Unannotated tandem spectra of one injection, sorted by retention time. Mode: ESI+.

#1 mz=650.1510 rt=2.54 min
590.0981 4
528.0776 16
452.0107 4
439.0533 5
436.0259 5
428.0451 8
427.0729 6
427.0475 4
426.0450 29
417.0574 5
406.0417 5
379.0323 8
368.0412 5
368.0199 9
367.0386 8
366.0358 11
366.0221 10
341.0161 4
339.0126 12
338.0293 4
295.0164 6
275.9849 5
265.0329 4
133.0550 5
133.0473 6
132.0448 83
123.0450 100
95.0510 13

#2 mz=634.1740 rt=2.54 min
500.0849 7
497.1540 5
492.2161 3
439.1223 3
427.1274 3
414.1425 3
396.1063 4
395.1161 10
395.0993 23
394.0991 77
347.0919 10
311.0803 3
291.0681 5
288.0674 3
287.0638 4
265.0521 4
263.0573 11
246.0435 4
245.0469 4
206.0586 3
192.0598 4
155.0162 3
136.9095 3
133.0438 4
132.0536 31
132.0439 100
123.0493 16
123.0407 33

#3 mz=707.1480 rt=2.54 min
666.3148 2
602.9529 3
601.2444 2
547.7041 3
516.0917 3
516.0310 7
500.1185 5
491.1033 3
411.0776 3
410.0793 6
410.0664 3
397.0909 2
397.0612 15
396.0613 100
395.9849 2
369.0584 3
303.0132 2
266.0334 3
265.0233 25
219.0335 2
205.0150 5
205.0016 12
201.0037 4
195.0323 3
144.9802 3
123.1421 2

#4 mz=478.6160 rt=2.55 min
463.1851 13
462.2433 11
395.0998 13
394.0907 9
353.1226 9
347.0909 14
347.0782 8
335.1326 9
311.0706 16
307.0590 11
301.1299 8
281.0562 11
272.0932 16
245.0624 8
245.0509 31
241.0678 15
232.1336 12
229.1794 8
216.0940 9
212.0753 11
145.0241 7
143.0223 14
136.0444 14
132.0501 100
132.0420 30
123.0530 14
123.0438 20
112.1123 7

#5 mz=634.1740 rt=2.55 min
634.1776 9
529.0317 4
497.1303 6
496.1335 4
400.1213 4
396.0881 4
395.1196 7
395.0987 17
394.0985 100
382.0383 5
352.0922 4
349.0930 5
348.0941 10
347.0863 8
347.0712 5
329.0775 5
291.0597 5
282.0524 4
263.0680 5
263.0586 19
245.0652 9
245.0551 8
245.0458 6
192.0573 5
132.0442 100
124.0452 4
123.0501 15
123.0436 57

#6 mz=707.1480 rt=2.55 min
672.1513 2
610.3165 5
603.3040 4
562.1027 3
525.1747 3
499.9771 4
410.0795 11
410.0664 13
397.0938 3
397.0528 4
396.0630 100
394.0992 4
393.0729 3
350.0570 2
350.0452 3
291.0509 4
290.0384 8
278.0737 2
274.0270 4
266.0355 3
266.0199 2
265.0237 21
225.0517 3
205.0045 8
159.0011 3
158.9912 3
144.9779 3
123.0428 4

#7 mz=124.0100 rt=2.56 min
122.0246 2
106.0647 3
96.0457 16
96.0372 3
92.0461 2
84.0621 2
83.0658 3
81.0554 5
81.0464 3
80.0505 100
79.0528 10
79.0384 10
79.0311 3
78.0376 46
78.0322 48
69.0539 2

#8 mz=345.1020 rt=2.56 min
328.1258 14
327.1209 100
285.1166 9
284.1143 67
260.1210 3
259.1181 24
257.1044 5
242.0940 3
203.0921 2
134.0621 3
132.0518 9
132.0442 19
120.0437 4

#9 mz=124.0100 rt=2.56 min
122.0246 3
122.0163 3
106.0280 6
96.0499 3
96.0442 6
95.0250 3
81.0598 3
81.0508 14
80.0510 100
79.0523 3
79.0281 3
78.0370 88
78.0307 26
77.0435 5
72.0405 4
68.0495 3
53.0405 6
52.0211 5

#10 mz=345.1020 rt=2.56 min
328.1226 14
327.1206 100
285.1176 8
284.1147 56
260.1295 2
259.1320 4
259.1173 22
242.0969 6
232.1064 3
194.0701 4
132.0443 16

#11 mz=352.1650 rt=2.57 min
323.1145 3
308.0966 3
293.1735 3
293.1609 6
292.1686 16
292.1567 8
281.1640 5
281.1527 3
280.1648 100
274.9782 2
224.0524 3
205.0680 2
197.0562 2
192.1096 3
191.0889 7
191.0040 3
190.1015 2
182.1647 6
153.0412 2
145.1020 4
143.0862 2
136.0656 2
127.0426 2
60.0590 2

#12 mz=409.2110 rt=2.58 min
392.2441 27
392.2048 26
364.1008 32
350.2034 39
343.1313 27
308.1750 31
294.1542 81
265.1708 61
258.8431 27
248.1880 35
237.1268 45
235.1098 72
233.1078 29
219.0886 44
218.0469 26
211.0329 37
204.9559 27
190.0539 100
187.1113 35
186.0847 32
180.0839 52
175.1010 61
151.0549 32
129.1032 29
128.0747 35
116.0567 40
116.0360 25
97.0787 43

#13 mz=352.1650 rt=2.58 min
317.0814 9
307.1231 5
293.1721 10
292.1753 12
292.1650 14
281.1765 4
281.1677 7
281.1529 10
280.1649 100
280.1101 6
273.0672 7
271.0971 5
263.9440 4
258.0481 11
249.1434 5
234.9693 4
201.0327 4
187.0658 4
185.0009 4
160.0741 4
156.1523 4
146.1310 4
143.1266 4
143.0900 6
136.0748 4
124.0419 4
122.0728 4
100.1145 6

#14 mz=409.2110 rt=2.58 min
409.2143 70
380.2193 64
365.2282 36
350.2017 100
336.7694 48
335.1873 81
312.1634 41
305.1082 38
291.0830 45
283.9944 41
280.1689 67
279.0316 51
263.0725 42
262.9928 49
233.0633 38
225.1388 55
219.0797 59
213.1148 39
204.9675 54
201.0552 35
198.0461 51
189.0419 78
186.0814 80
175.0914 54
166.0743 51
112.1150 45
70.0708 52
70.0625 39

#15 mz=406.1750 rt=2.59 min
389.1601 26
389.0587 32
353.0802 29
343.1284 55
327.1992 38
296.1670 33
296.0870 88
276.1652 33
263.0575 73
257.1515 25
246.0117 50
244.1633 45
244.0571 30
237.9972 37
235.9735 39
229.0549 26
215.0953 82
201.0428 26
162.1270 27
162.0878 100
162.0747 49
162.0657 46
157.1389 31
134.0869 28
132.0430 25
127.0367 27
119.0025 25
88.0424 37

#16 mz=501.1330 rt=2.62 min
484.1280 12
483.2524 10
483.1354 14
437.1117 8
425.0922 14
375.1090 7
340.1023 7
338.0588 11
304.0234 8
299.1332 8
295.0791 100
295.0541 13
292.0993 8
289.0593 9
280.1807 8
263.9371 9
246.1766 15
219.0212 13
206.1179 9
203.0448 10
202.0766 8
201.1244 8
184.0709 10
183.0788 10
121.0250 7
116.0782 17
115.0976 26
85.0760 7

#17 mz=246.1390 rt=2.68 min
229.1620 10
228.1591 100
210.1501 2
146.0822 14
128.0708 11
99.0443 25
88.0393 2
83.0884 3
72.0445 3

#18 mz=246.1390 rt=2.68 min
229.1632 8
228.1590 100
210.1496 3
170.1182 2
146.0884 4
146.0810 15
128.0714 12
112.1121 2
99.0517 3
99.0442 21
83.0843 2
72.0462 5

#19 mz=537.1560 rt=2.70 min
520.2087 65
494.2208 38
477.1417 35
454.1936 73
439.2149 30
437.2166 100
421.1838 32
412.4739 38
401.7121 39
389.1581 28
388.0884 32
378.1070 27
363.1263 64
342.1549 26
330.0129 42
295.0810 33
287.0816 47
250.0807 36
231.0542 40
231.0122 27
205.0904 27
169.0269 35
169.0196 53
129.1069 32
108.0855 28
88.0834 26
85.0286 42
55.0562 88

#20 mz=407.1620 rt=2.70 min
407.1595 79
390.2079 26
390.1495 36
390.1127 27
371.2086 25
350.2022 42
330.1197 33
325.0793 24
324.1656 24
319.1485 55
280.1625 80
272.0879 26
269.0791 25
263.1431 61
263.1300 57
263.1109 29
262.1782 28
255.1253 24
246.0960 29
232.0863 25
213.0118 100
193.0949 24
184.0152 41
179.0430 29
164.9740 29
151.0562 34
135.1214 25
96.8640 28

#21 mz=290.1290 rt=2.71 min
273.1600 2
273.1464 5
272.1499 86
254.1641 2
254.1404 39
190.0709 7
173.0659 4
172.0612 98
154.0514 2
152.1093 3
128.0705 50
115.0070 4
112.0500 5
112.0362 5
111.0444 100
97.0495 2
96.0458 42
85.0330 3
83.0882 2
83.0830 2
69.0361 2

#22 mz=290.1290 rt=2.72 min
273.1554 21
272.1508 100
255.1459 12
254.1470 22
254.1352 26
190.0779 6
190.0640 4
178.1195 2
173.0720 5
173.0614 7
172.0607 97
154.0913 2
140.0398 4
129.0743 8
128.0704 82
126.0592 2
115.0088 2
112.0412 5
111.0440 94
110.0246 2
96.0453 41
83.0845 3

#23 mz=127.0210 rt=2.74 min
109.0430 15
107.0726 6
82.0556 25
82.0509 14
81.0472 100
81.0426 27
78.0505 5
69.0447 18
68.0255 9

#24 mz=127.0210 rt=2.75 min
110.0213 4
109.0388 4
85.0552 4
82.0750 4
82.0553 9
82.0505 10
81.0460 100
78.0545 11
78.0444 4
77.0394 3
70.0490 4
69.0399 4
69.0062 4
68.0364 4
59.0142 5
54.0329 4

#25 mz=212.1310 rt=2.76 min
180.0017 5
167.1127 5
167.0691 8
153.0068 5
152.1466 34
149.0977 12
142.9104 5
138.0578 7
135.0101 5
130.0872 39
117.0717 8
109.0945 9
109.0246 5
100.0393 10
97.0664 9
97.0410 5
96.0390 5
95.0848 5
89.9111 9
88.9538 11
84.9639 20
84.0726 7
83.0850 10
83.0590 5
81.0525 7
70.0654 100
69.0695 7
68.0069 5

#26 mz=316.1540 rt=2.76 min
299.1089 13
298.1637 11
278.1422 12
271.1208 9
270.1889 8
257.1515 8
256.1068 12
250.1629 8
233.9958 10
216.1281 13
209.9756 13
209.1002 8
203.0697 8
168.1196 9
163.0760 7
162.1103 9
159.0806 14
151.0792 9
150.0684 8
150.0564 8
146.0719 7
139.0793 8
130.0963 8
126.1297 7
115.0975 9
114.0996 17
114.0912 100
107.0877 10

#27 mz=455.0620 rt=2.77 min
438.2733 8
405.3122 10
398.2338 8
297.1109 13
289.0666 36
289.0505 12
280.2075 9
266.0389 11
249.1782 17
249.1615 27
231.0201 83
231.0060 14
213.0164 24
213.0058 100
210.9936 9
204.9789 8
191.0565 11
187.0355 21
187.0272 25
185.1039 8
169.0878 8
158.1167 9
154.9722 30
154.9643 30
118.0897 8
115.0084 24
115.0007 10
110.9789 10

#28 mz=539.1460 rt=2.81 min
530.8189 4
513.7589 4
499.0331 9
452.5088 4
423.2667 4
407.1500 4
387.0535 4
380.0670 6
365.1266 5
335.1235 5
293.1165 5
291.0293 4
290.0681 12
289.0629 100
283.1748 4
278.0775 5
278.0520 6
273.0897 6
232.0216 4
231.0195 13
213.0064 12
199.0806 5
198.9430 7
187.0369 9
169.0136 4
157.0640 4
154.9690 7
115.0103 5

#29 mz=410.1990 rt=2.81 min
367.1732 17
365.2191 20
365.1006 15
363.4426 17
350.2174 17
349.3565 17
348.2231 48
335.0965 16
330.1309 17
328.0816 16
297.0765 16
292.1613 16
282.1809 21
245.1067 16
237.1334 33
237.0453 15
232.1283 21
226.0025 21
205.0197 19
204.9891 100
204.9744 26
185.0040 16
178.1306 22
172.1273 15
169.1910 16
146.1112 17
108.0404 16
88.0462 52

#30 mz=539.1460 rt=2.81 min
480.1840 6
455.0853 4
426.1725 6
418.0899 6
408.7321 5
396.1585 10
373.0221 7
365.1173 4
364.1909 5
358.1703 5
352.1503 4
350.9591 5
347.1071 13
329.1275 7
290.0755 9
289.0611 100
271.0953 8
263.1837 7
263.0600 5
239.1314 9
235.1179 5
231.0281 19
229.0565 5
213.0086 18
187.0294 13
183.0837 5
180.1374 6
110.9790 8

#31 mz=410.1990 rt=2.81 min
393.2217 36
393.0508 45
392.1660 34
392.0888 32
383.1390 50
382.1338 34
339.2125 32
325.0443 35
309.1612 36
307.9863 31
293.1585 39
290.0610 34
283.9757 51
282.1766 37
258.1678 35
251.0374 32
249.1625 100
237.1210 70
204.9970 45
204.9861 40
204.9772 56
200.1298 37
154.9684 64
149.0725 31
147.1104 37
139.0052 32
118.0658 31
113.0211 45

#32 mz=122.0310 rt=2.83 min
105.0329 29
94.0592 8
93.0558 6
79.0531 11
78.0509 10
77.0469 27
77.0396 100
65.0388 5

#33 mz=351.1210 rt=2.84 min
294.1805 7
292.1632 100
270.1147 8
263.1772 8
253.1255 15
253.1090 7
252.1757 7
249.1624 7
248.0029 9
243.0588 8
241.0827 7
215.9996 9
204.0668 11
203.0335 8
194.1369 8
191.0746 8
184.0813 9
183.0730 8
182.0903 8
168.0634 8
163.0354 7
149.0666 13
137.9969 8
124.0861 7
113.0804 16
112.1105 8
95.0858 8
69.0379 19

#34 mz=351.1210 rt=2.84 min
334.1766 17
317.0110 7
294.1658 11
292.1665 100
288.1210 10
280.1195 11
270.0598 8
246.0762 7
233.0564 7
223.1097 7
222.0488 7
219.1105 6
207.1131 11
196.0693 13
192.0509 7
186.0923 8
161.0721 8
149.0316 15
134.9917 16
133.9800 8
133.0987 8
131.0551 10
120.0444 8
100.0779 8
94.0466 7
92.0568 9
84.0864 8
84.0829 16

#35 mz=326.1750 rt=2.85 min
309.1868 14
309.1447 100
282.1391 8
281.1317 11
269.0715 9
267.1317 8
266.1342 16
246.0236 17
214.1387 16
213.1258 29
209.1292 11
192.1137 12
184.1537 12
183.0861 13
180.0953 9
177.0177 8
166.1221 11
124.0372 10
114.1001 24
112.1104 14
112.0481 14
97.0262 8
93.0690 8
93.0606 11
84.0847 9
83.0777 22
82.0665 11
70.0640 11

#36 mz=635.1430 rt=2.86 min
618.1680 6
618.1451 18
617.1507 84
605.5426 4
590.1577 5
589.1749 6
589.1536 11
575.6766 8
559.5113 4
476.1710 4
469.0257 4
468.1468 3
468.1192 28
467.1172 100
451.6560 4
449.1231 4
449.1122 9
409.0055 4
396.1606 4
382.8859 4
359.1389 4
305.0717 3
292.0845 4
215.8348 17
173.0240 22
171.0809 7
146.0842 5
145.0250 6

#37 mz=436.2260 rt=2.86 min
436.2270 33
424.2276 11
418.2328 11
401.0784 19
399.9937 20
362.2283 11
349.1330 10
336.1143 12
328.2121 10
300.1225 17
293.1637 15
293.1337 16
292.1649 75
289.0810 11
281.1750 24
280.1768 25
280.1621 100
262.1683 10
256.1664 14
237.1237 10
230.9387 12
213.0208 18
209.0511 11
195.0383 10
185.0795 17
169.0947 13
157.0497 15
126.0996 10

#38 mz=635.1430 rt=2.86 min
618.3082 5
618.1644 11
617.2924 11
617.1469 71
599.2393 9
599.1436 10
592.3040 5
592.2477 5
590.1660 12
589.1543 9
589.1348 7
575.7144 8
559.2783 5
489.2155 6
485.5899 9
468.1205 10
467.1193 100
467.1047 35
456.9749 7
434.1983 5
416.1669 6
387.9367 7
386.1353 5
329.0759 5
305.1238 6
298.1128 5
281.1350 5
173.0183 18

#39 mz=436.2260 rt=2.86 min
420.0992 10
419.1627 25
418.2182 18
418.2030 31
418.1208 13
358.1550 10
355.1668 10
315.1484 19
315.1356 12
301.1249 9
293.1815 17
292.1654 100
287.1491 15
280.1636 77
277.1408 17
265.0372 13
263.1027 14
259.1566 19
242.0835 11
234.0410 10
232.1591 11
214.1433 12
207.0347 9
191.0404 22
175.1149 12
126.0597 21
106.0342 14
104.1103 9

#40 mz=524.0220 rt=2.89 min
506.2352 12
506.2177 8
488.2182 11
444.1998 10
420.1809 10
381.1136 9
325.1616 8
324.9752 15
318.0334 49
318.0215 14
309.9924 13
252.0291 9
251.9757 9
237.9596 34
237.9482 16
236.0598 24
224.0273 17
222.0195 8
210.0059 32
209.0046 50
208.9921 12
193.9743 50
193.9649 100
191.9881 41
174.1299 10
165.0186 11
165.0074 9
157.0674 11

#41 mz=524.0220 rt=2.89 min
506.2225 15
463.2499 5
453.1419 5
373.0652 5
358.0244 21
342.9865 7
341.9770 5
318.0455 16
318.0323 49
300.0089 23
272.1484 6
252.9754 7
251.9807 7
251.9726 18
237.9636 9
236.0639 8
220.9541 5
210.0143 13
210.0058 14
209.0113 26
209.0011 50
194.9739 14
193.9664 100
192.0685 7
191.9889 48
178.0827 10
165.0119 12
143.0823 9

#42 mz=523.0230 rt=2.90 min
482.0421 2
421.2501 3
357.0182 18
339.0310 2
339.0123 4
309.9921 3
295.0297 11
269.9984 3
268.0180 2
262.0709 3
251.9765 3
241.1562 2
238.0115 2
237.9667 6
234.1235 4
227.0255 2
215.0413 2
210.0104 7
209.0035 100
193.9686 37
191.9965 4
191.9865 10
166.0246 3
165.0126 20
147.0144 2
130.0635 3

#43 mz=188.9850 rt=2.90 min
174.0858 4
172.0764 6
172.0460 5
162.1308 5
162.0938 100
162.0823 28
161.1122 6
161.0420 4
154.0877 4
148.1167 30
147.1028 46
146.0973 19
145.0752 17
132.0453 4
131.0701 8
130.0762 4
129.0659 9
124.9962 5
120.0803 14
119.0741 28
117.0775 6
117.0699 9
116.0457 8
115.0512 8
107.9032 4
97.9804 4
91.0516 13
75.8735 4

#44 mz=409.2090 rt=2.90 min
409.2044 100
380.1264 44
366.2052 34
366.1791 20
365.2262 25
364.2337 60
364.2173 61
351.2029 23
350.2119 80
350.1525 19
321.1081 34
318.9951 19
310.1787 21
285.0960 20
276.0864 19
264.1728 24
254.1137 24
253.1031 25
253.0828 18
251.1555 23
251.1409 22
237.1207 42
219.1742 20
218.1445 22
196.1027 30
154.0931 20
136.0814 32
110.0682 20

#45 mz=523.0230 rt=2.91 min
506.2287 6
492.6877 3
438.0496 2
358.0270 5
357.0270 12
324.9788 3
300.0201 4
300.0056 10
296.0292 4
295.0310 8
285.1142 4
273.0874 2
252.0151 3
238.0062 5
237.9535 4
222.0107 5
210.0071 4
209.9975 3
209.0031 100
203.9555 3
193.9670 22
191.9930 6
167.1125 3
166.0880 2
165.0212 8
165.0117 12
137.0259 4
112.1190 2

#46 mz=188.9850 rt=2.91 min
186.0584 9
173.1242 7
172.0469 6
172.0418 13
162.1325 7
162.0992 85
162.0890 100
148.1141 84
148.1032 15
147.8813 6
147.1031 86
146.1001 27
145.0819 6
145.0705 6
144.0837 6
133.0907 12
132.9305 6
132.0863 11
131.0933 6
120.0826 27
119.0759 63
119.0710 26
117.0750 12
117.0654 8
116.0515 11
97.9647 7
93.0649 12
91.0589 8

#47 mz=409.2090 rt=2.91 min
392.1748 74
391.2256 63
364.2346 55
364.2149 84
350.2032 49
333.1583 52
328.1527 42
322.0681 90
319.1057 41
309.0906 62
305.1742 56
267.1141 64
266.1790 56
263.1346 53
260.1356 60
252.0938 78
251.1341 59
244.1391 38
243.0565 56
242.9662 56
234.0529 38
226.1341 44
219.1253 45
190.0667 49
159.0781 63
153.0172 69
135.0769 100
84.0800 38

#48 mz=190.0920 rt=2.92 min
188.1120 4
173.0417 3
173.0335 4
162.0910 100
149.1153 5
148.1141 17
148.1074 13
147.1046 48
144.0790 4
143.0816 3
132.0805 4
132.0626 3
131.0684 4
130.0648 3
129.0670 3
126.0330 3
120.0882 8
120.0795 12
119.0768 12
118.0706 3
118.0292 5
117.0584 3
109.0788 2
108.9401 2
94.0105 4
80.9455 2
77.0402 4
77.0329 2

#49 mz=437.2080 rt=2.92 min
421.1263 67
419.2180 71
391.0640 61
374.1960 43
374.1734 63
362.2166 100
349.1146 39
339.2037 57
319.1756 62
292.1738 86
291.0756 69
290.0881 41
282.0529 37
281.1747 42
281.1613 36
280.1736 92
280.1588 46
279.1403 70
276.0356 48
257.1326 43
252.0982 46
249.1030 41
227.0904 43
208.0186 36
201.0457 46
173.1312 38
132.0467 40
120.0782 53

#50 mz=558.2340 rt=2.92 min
549.6373 10
542.3463 11
541.2563 22
540.2505 100
516.1368 8
466.1886 8
448.1374 9
442.1313 8
436.0856 9
415.0420 9
411.1562 8
410.1703 21
380.0360 8
378.1935 20
366.9749 18
355.1462 11
353.9998 16
337.2177 8
327.1581 8
325.0739 8
281.0249 8
273.0979 9
246.0023 7
234.0465 9
226.9659 11
174.1571 11
119.0755 9
107.0527 10

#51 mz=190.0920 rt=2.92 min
172.1125 2
163.1054 13
163.0949 7
162.0923 100
149.1155 7
149.0768 5
148.1234 13
148.1162 17
148.1096 14
147.1064 29
147.0888 6
146.0948 7
144.0892 2
144.0794 3
135.0530 2
134.0729 3
133.0182 4
120.0788 10
119.0799 8
119.0732 9
119.0594 3
118.0637 3
116.0499 6
108.0761 2
107.0751 7
106.0520 8
94.0660 2
77.0406 2

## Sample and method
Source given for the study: cover crops
Preparation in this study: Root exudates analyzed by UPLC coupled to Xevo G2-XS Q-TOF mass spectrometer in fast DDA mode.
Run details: material: root exudate
Dataset: CoverCrop RootExudates LCMS/MS DDA
MassIVE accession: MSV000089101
